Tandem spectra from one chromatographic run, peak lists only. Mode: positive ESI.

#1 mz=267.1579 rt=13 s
<mz>144.984 162.994 164.992 172.978 190.989 191.991 192.988 200.972 201.974 202.973 218.984 219.986 220.983 221.984</mz>
<ab>9 32 9 8 43 15 17 18 13 9 100 39 44 9</ab>

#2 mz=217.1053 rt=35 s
<mz>95.050 105.038 116.105 156.140 197.015 215.024 215.130 217.104</mz>
<ab>6 10 6 5 13 19 18 100</ab>

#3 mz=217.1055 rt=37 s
<mz>77.038 105.035 133.018 144.028 156.139 161.999 179.002 197.012 215.025 215.130 217.106</mz>
<ab>4 8 4 5 6 4 8 16 19 20 100</ab>

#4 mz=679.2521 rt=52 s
<mz>337.106 338.110 365.137 366.140</mz>
<ab>55 9 100 19</ab>

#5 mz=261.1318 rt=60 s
<mz>107.085 118.047 125.095 127.054 135.059 144.063 151.070 162.080 171.088 180.093 199.067 217.076 235.086 261.132</mz>
<ab>5 23 9 13 6 15 7 10 100 55 18 46 8 74</ab>

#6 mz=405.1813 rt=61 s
<mz>181.053 199.065 217.077 218.080 227.058 235.086 236.090 243.088 245.071 246.077 263.082 264.084 341.165</mz>
<ab>10 39 100 9 6 36 4 5 79 5 42 5 4</ab>

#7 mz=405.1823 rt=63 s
<mz>105.036 143.110 149.060 155.072 181.053 199.066 217.044 217.077 218.080 227.061 235.088 245.071 263.081 341.167</mz>
<ab>5 4 5 7 12 32 5 100 13 9 28 83 45 4</ab>

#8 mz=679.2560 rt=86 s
<mz>337.108 338.113 365.139 366.143</mz>
<ab>49 9 100 25</ab>

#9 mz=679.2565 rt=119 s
<mz>337.108 338.112 365.140 366.144</mz>
<ab>55 11 100 24</ab>

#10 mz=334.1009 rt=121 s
<mz>105.035 149.062 150.065</mz>
<ab>28 100 12</ab>

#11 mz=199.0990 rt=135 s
<mz>91.056 95.050 107.085 108.022 111.083 115.057 121.069 135.082 141.056 149.060 151.043 151.079 152.045</mz>
<ab>10 18 4 19 5 4 4 7 5 4 100 4 16</ab>

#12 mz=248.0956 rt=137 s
<mz>95.052 105.034 202.055 215.027 232.063 233.072 248.095</mz>
<ab>33 6 5 9 100 17 25</ab>

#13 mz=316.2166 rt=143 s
<mz>102.093 105.035 123.119 149.062 150.065</mz>
<ab>12 35 4 100 11</ab>

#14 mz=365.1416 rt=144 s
<mz>105.034 167.073 215.022 233.070 324.204 347.172 348.175 363.168 365.142</mz>
<ab>5 43 6 4 5 100 8 14 60</ab>

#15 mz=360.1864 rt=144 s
<mz>87.046 105.035 106.037 153.057 163.078 164.082 167.073 181.051 201.043 261.071</mz>
<ab>6 75 8 5 100 12 21 17 5 6</ab>

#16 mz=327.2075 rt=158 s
<mz>89.061 107.088 133.088 149.063 149.100 177.117 179.004 211.151 217.077 261.065 307.155 309.185 325.166 327.205</mz>
<ab>100 5 56 6 5 5 5 6 6 7 7 6 24 5</ab>

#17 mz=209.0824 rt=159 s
<mz>77.040 93.073 95.051 99.047 105.036 109.067 119.089 149.063 149.097 151.065 164.073 209.085</mz>
<ab>5 7 17 9 100 7 5 39 5 28 5 8</ab>

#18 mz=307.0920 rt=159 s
<mz>93.035 108.046 120.046 122.072 123.082 124.089 136.042 148.054 184.010 186.037 204.048 213.117 241.113 307.092</mz>
<ab>12 10 46 9 70 100 25 65 47 11 75 15 67 77</ab>

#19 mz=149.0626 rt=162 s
<mz>77.040 95.052 105.037 106.038 149.064</mz>
<ab>21 32 100 10 15</ab>

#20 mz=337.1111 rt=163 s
<mz>105.034 149.064 150.066 160.995 167.041 167.074 217.079 335.154 337.111</mz>
<ab>14 6 4 5 4 4 5 6 100</ab>

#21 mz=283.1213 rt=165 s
<mz>105.034 125.062 177.143 191.157 219.152 223.148 235.147 237.164 247.149 253.159 265.149 266.156 281.142 283.121</mz>
<ab>10 9 74 28 29 19 21 30 70 12 100 18 34 49</ab>

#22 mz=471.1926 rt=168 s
<mz>185.046 201.041 202.049 212.122 219.065 232.074 234.091 235.096 259.084 283.156 440.175 441.184 469.175 471.192</mz>
<ab>4 2 3 4 2 2 24 7 5 3 3 6 3 100</ab>

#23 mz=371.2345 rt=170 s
<mz>89.061 90.065 99.047 105.036 107.073 133.089 134.090 149.062 177.115 211.147 369.202</mz>
<ab>100 5 8 6 4 65 5 4 14 6 5</ab>

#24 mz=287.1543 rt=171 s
<mz>105.070 107.050 109.067 135.083 153.056 163.044 163.079 164.081 165.094 167.073 168.079 181.088 195.105 244.163</mz>
<ab>10 41 7 15 7 7 23 7 9 100 12 9 13 8</ab>

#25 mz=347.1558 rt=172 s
<mz>121.068 129.072 137.063 147.048 147.083 149.062 167.074 175.079 181.088 211.081 213.094 269.087 283.100 301.111</mz>
<ab>28 32 46 46 23 38 100 54 44 22 20 22 22 30</ab>

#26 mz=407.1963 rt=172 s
<mz>149.064 161.059 181.053 233.080 249.126 297.108 349.190 350.195 391.194 407.196</mz>
<ab>2 1 1 2 2 1 24 4 1 100</ab>

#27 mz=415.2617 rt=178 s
<mz>87.046 89.062 133.089 134.093 177.116 239.130 241.111</mz>
<ab>6 100 82 7 17 5 5</ab>

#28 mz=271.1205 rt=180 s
<mz>105.036 125.097 131.087 149.098 159.087 167.109 177.095 195.111 211.007 215.132 229.020 247.032 269.143 271.123</mz>
<ab>10 15 11 10 16 12 14 9 16 100 18 22 9 16</ab>

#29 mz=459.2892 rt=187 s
<mz>87.045 89.062 90.066 133.089 134.092 177.116 227.128 253.109 253.146</mz>
<ab>5 100 7 98 9 29 4 10 8</ab>

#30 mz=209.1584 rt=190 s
<mz>91.055 95.051 105.036 105.071 106.041 111.045 119.086 121.067 123.084 125.058 133.105 135.086 137.063 149.062</mz>
<ab>13 9 100 7 15 7 6 13 8 6 11 11 7 39</ab>

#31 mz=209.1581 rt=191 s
<mz>77.041 91.056 97.068 105.036 105.073 106.044 109.065 117.073 121.068 123.084 133.104 149.063 149.100 151.118</mz>
<ab>12 20 17 100 13 18 15 9 13 12 9 36 20 13</ab>

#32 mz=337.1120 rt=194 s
<mz>83.052 105.043 135.083 136.064 145.104 148.065 151.043 181.090 215.028 303.212 319.160 335.156 335.193 337.112</mz>
<ab>6 5 7 16 6 6 5 5 6 6 5 27 9 100</ab>

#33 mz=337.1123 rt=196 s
<mz>98.977 110.978 116.988 128.990 159.084 167.074 187.079 189.012 219.107 224.076 231.106 249.118 250.118 337.112</mz>
<ab>42 24 24 20 23 52 36 18 22 20 19 100 19 55</ab>

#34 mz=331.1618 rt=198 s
<mz>105.036 125.063 137.062 149.063 150.067 151.078 163.081 195.085 225.095 227.112 253.091 253.130 255.106 267.107</mz>
<ab>24 6 17 100 9 6 5 5 4 5 7 4 4 4</ab>

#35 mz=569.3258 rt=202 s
<mz>181.055 219.107 249.118 250.122 267.163 268.169 301.142 307.159 323.152 324.157 337.112 361.174 567.295 569.326</mz>
<ab>2 3 25 3 14 3 3 2 5 2 4 2 2 100</ab>

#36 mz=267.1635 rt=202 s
<mz>105.037 129.073 131.089 144.061 145.067 159.086 187.079 203.073 204.082 215.027 249.119 249.152 265.150 267.163</mz>
<ab>3 2 3 2 2 5 3 2 3 2 5 17 2 100</ab>

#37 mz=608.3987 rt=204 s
<mz>87.046 89.062 133.089 134.093 175.100 177.117 221.145 267.163 268.168 365.144 591.371 592.373 608.400</mz>
<ab>5 54 100 6 4 40 7 53 6 8 19 5 8</ab>

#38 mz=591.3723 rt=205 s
<mz>87.046 89.062 133.089 134.094 177.116 247.093 267.164 301.137 315.166 346.126 347.150 349.171 351.149 351.185</mz>
<ab>7 81 100 8 37 6 29 9 6 7 6 7 6 8</ab>

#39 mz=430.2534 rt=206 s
<mz>99.046 102.094 115.042 123.119 159.069 216.128 217.132 242.143 430.252</mz>
<ab>4 6 10 17 28 100 8 6 10</ab>

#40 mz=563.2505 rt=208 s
<mz>123.048 149.064 245.073 247.099 253.148 263.087 267.162 291.126 301.105 307.158 319.114 320.120 323.153 337.113</mz>
<ab>11 12 12 49 26 24 26 18 41 22 100 12 15 49</ab>

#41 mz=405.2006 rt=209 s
<mz>107.052 133.068 135.084 161.064 163.078 167.074 168.078 181.052 193.089 219.108 405.202</mz>
<ab>5 5 5 10 10 100 10 5 14 6 5</ab>

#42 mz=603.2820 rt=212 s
<mz>181.054 227.065 245.076 263.087 264.090 281.098 415.174 416.177 433.184</mz>
<ab>4 6 24 57 6 4 100 20 5</ab>

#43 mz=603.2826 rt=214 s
<mz>181.054 227.064 245.076 263.086 264.089 281.097 415.174 416.177 417.179 433.184</mz>
<ab>5 8 29 73 7 5 100 19 4 5</ab>

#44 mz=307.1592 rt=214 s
<mz>95.053 107.088 119.090 149.097 151.044 153.096 189.046 213.099 245.076 263.084 289.148 291.162 305.145 307.158</mz>
<ab>2 2 2 1 2 2 2 2 4 4 8 1 6 100</ab>

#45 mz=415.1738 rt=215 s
<mz>167.073 173.065 190.066 205.090 217.091 227.064 245.076 246.081 263.087 264.089 281.099 315.097 413.230 415.172</mz>
<ab>9 21 6 16 17 21 82 6 100 7 5 9 6 7</ab>

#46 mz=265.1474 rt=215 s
<mz>97.067 123.082 125.063 129.073 145.068 149.100 159.083 173.064 190.068 191.112 209.122 249.118 249.154 265.147</mz>
<ab>21 18 31 15 37 31 16 29 26 16 30 24 19 100</ab>

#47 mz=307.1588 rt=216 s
<mz>95.050 95.088 105.034 107.050 119.088 121.103 123.084 131.053 133.067 133.103 288.200 289.149 305.146 307.159</mz>
<ab>3 3 3 5 3 3 3 3 3 3 3 5 7 100</ab>

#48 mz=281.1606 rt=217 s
<mz>98.978 105.073 107.052 108.055 116.989 121.067 133.068 145.069 147.084 161.101 187.117 225.048</mz>
<ab>8 5 100 9 4 7 58 8 30 11 11 4</ab>

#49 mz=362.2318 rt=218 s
<mz>89.061 105.036 125.099 133.087 163.080 167.074 205.067 219.083 220.089 233.099 247.114 289.158 345.189 346.192</mz>
<ab>7 20 6 5 30 14 6 8 7 22 7 8 100 25</ab>

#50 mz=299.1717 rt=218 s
<mz>93.073 107.052 108.054 125.061 133.068 135.085 147.084 149.099 209.123 231.097 249.106 249.155 279.213 297.175</mz>
<ab>6 100 6 6 15 6 8 10 18 7 7 9 6 14</ab>

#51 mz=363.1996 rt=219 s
<mz>105.037 153.059 167.075 205.065 219.082 233.098 234.101 247.110 289.160 317.195 345.190 346.192 347.203 363.200</mz>
<ab>4 3 6 3 2 12 3 4 3 2 36 7 4 100</ab>

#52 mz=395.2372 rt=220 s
<mz>73.032 87.047 89.062 107.051 125.100 133.090 144.079 166.097 177.115 262.161 265.083 353.113 377.212 393.199</mz>
<ab>15 12 100 10 9 79 10 11 28 12 10 9 10 24</ab>

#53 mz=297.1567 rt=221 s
<mz>105.072 107.052 108.055 133.068 134.072 135.083 197.018 215.029</mz>
<ab>15 45 5 100 9 4 6 7</ab>

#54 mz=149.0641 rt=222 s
<mz>77.041 95.052 105.038 106.041 149.064</mz>
<ab>25 31 100 9 21</ab>

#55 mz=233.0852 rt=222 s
<mz>77.042 95.052 105.037 106.040 149.065 163.033 179.007 180.012 197.019 198.021 215.029 216.033 219.023 233.086</mz>
<ab>11 19 60 20 10 13 30 14 59 18 100 35 18 53</ab>

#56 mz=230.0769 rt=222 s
<mz>77.041 95.052 105.037 106.041 149.064 150.068 160.996 179.007 197.018 215.029</mz>
<ab>6 10 100 10 71 7 9 20 37 62</ab>

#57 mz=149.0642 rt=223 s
<mz>77.041 95.052 105.038 106.041 149.064</mz>
<ab>24 33 100 9 17</ab>

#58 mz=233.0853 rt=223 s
<mz>95.053 105.038 106.041 149.065 160.996 179.007 180.012 197.018 198.021 201.014 215.029 216.033 219.022 233.084</mz>
<ab>21 60 16 8 18 33 13 57 21 9 100 40 16 60</ab>

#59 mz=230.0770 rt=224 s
<mz>77.041 95.052 105.037 106.040 149.064 150.068 160.997 179.007 197.019 215.029 216.033</mz>
<ab>7 10 100 8 65 6 8 18 37 58 4</ab>

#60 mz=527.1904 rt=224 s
<mz>153.059 181.055 182.058 185.086 199.066 325.101</mz>
<ab>9 100 10 23 5 6</ab>

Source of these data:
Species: Homo sapiens
Mass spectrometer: maXis
Preparation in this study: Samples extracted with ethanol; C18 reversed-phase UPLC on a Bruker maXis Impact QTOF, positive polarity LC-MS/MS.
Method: C18 RP-UPLC maXis Impact positive mode
Clinical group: healthy late preterm infant
Material: oral cavity swab
Tags: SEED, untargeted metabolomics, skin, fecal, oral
